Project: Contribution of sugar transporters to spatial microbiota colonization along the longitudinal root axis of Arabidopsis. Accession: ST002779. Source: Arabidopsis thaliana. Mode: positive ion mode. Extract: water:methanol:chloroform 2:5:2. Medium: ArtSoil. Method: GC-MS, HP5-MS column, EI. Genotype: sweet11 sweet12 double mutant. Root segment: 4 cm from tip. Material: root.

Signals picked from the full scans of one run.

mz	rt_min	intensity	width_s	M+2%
120.0	5.96	3.4e3	2	-
137.9	5.96	1.2e3	2	-
113.9	5.96	1.1e3	3	-
197.0	5.96	3.9e3	1	-
92.0	5.96	2.1e3	2	-
241.0	5.96	4.0e3	1	7
162.9	5.97	1.1e3	2	-
279.0	5.97	8.0e3	1	22
112.1	5.97	5.4e3	1	-
189.0	5.97	3.3e3	1	-
247.0	5.97	3.2e3	1	-
139.0	5.97	2.5e3	1	-
176.9	5.97	2.2e3	2	-
263.0	5.97	2.1e3	1	-
265.0	5.97	2.1e3	1	29
68.0	5.97	1.7e3	1	-
129.0	5.97	1.2e3	4	-
203.0	5.97	1.2e3	1	-
211.0	5.97	1.1e3	2	-
205.0	5.97	1.0e3	2	-
192.9	5.98	3.9e3	2	-
140.0	5.98	3.0e3	1	-
96.0	5.98	2.4e3	3	-
180.0	5.98	2.1e3	1	-
248.9	5.98	1.2e3	1	-
171.1	6.00	3.8e3	1	-
113.1	6.00	3.8e3	2	-
115.0	6.00	3.7e3	2	-
71.0	6.00	3.5e3	2	-
87.0	6.00	3.5e3	2	-
154.0	6.01	4.0e3	1	-
154.9	6.01	1.9e3	1	-
217.0	6.03	1.3e3	2	-
156.9	6.06	1.2e3	2	-
129.0	6.07	1.4e3	10	-
99.0	6.07	1.2e3	2	-
98.0	6.08	1.3e3	5	-
174.0	6.11	3.9e3	1	9
228.0	6.11	5.6e3	2	7
83.0	6.11	1.4e3	2	-
128.0	6.11	5.0e3	2	-
97.0	6.11	4.5e3	2	-
95.0	6.11	2.0e3	2	-
111.0	6.11	1.4e3	1	-
146.1	6.13	2.6e3	3	-
71.1	6.14	3.3e3	3	-
166.0	6.14	2.4e3	1	-
85.0	6.14	1.8e3	3	-
151.0	6.15	7.5e3	2	-
123.8	6.17	1.0e3	2	-
177.0	6.17	3.8e3	2	-
190.0	6.17	1.7e3	1	-
177.9	6.17	1.1e3	1	-
299.0	6.17	1.1e3	2	-
137.9	6.17	1.0e3	1	-
133.0	6.17	7.4e3	2	-
193.0	6.17	7.0e3	1	14
189.0	6.17	6.4e3	1	-
247.0	6.17	6.4e3	1	27
263.0	6.17	4.4e3	1	-
265.0	6.17	4.2e3	1	-
281.0	6.17	4.0e3	2	9
140.1	6.17	3.0e3	1	-
210.9	6.17	2.3e3	1	-
205.0	6.17	2.3e3	1	-
95.9	6.17	2.1e3	2	-
162.9	6.17	1.5e3	2	-
203.0	6.18	1.7e3	2	-
265.9	6.18	1.4e3	1	-
178.9	6.18	1.3e3	2	-
174.0	6.18	8.4e3	1	-
175.0	6.18	2.2e3	2	-
146.1	6.19	3.0e3	2	-
104.0	6.20	2.4e3	2	-
198.0	6.20	1.1e3	2	-
187.0	6.20	3.4e3	1	-
145.0	6.20	2.3e3	1	-
256.0	6.20	2.3e3	1	-
114.0	6.20	1.1e3	2	-
88.9	6.23	2.5e3	2	-
102.0	6.23	4.3e3	1	-
129.0	6.23	3.8e3	2	-
66.9	6.23	3.1e3	2	-
87.0	6.23	3.0e3	2	-
150.0	6.23	2.8e3	2	-
175.0	6.23	1.9e3	1	-
101.0	6.24	4.2e3	2	-
193.0	6.24	3.8e3	1	-
116.0	6.24	3.0e3	2	-
115.0	6.24	3.0e3	4	-
203.0	6.24	2.2e3	1	-
151.0	6.24	1.5e3	2	-
228.0	6.25	1.6e3	2	-
285.0	6.28	1.5e3	2	-
174.1	6.29	8.2e3	1	8
189.0	6.29	1.4e3	1	-
221.0	6.30	3.4e3	1	18
251.0	6.32	2.5e3	1	-
197.1	6.32	2.4e3	1	-
156.9	6.32	1.2e3	3	-
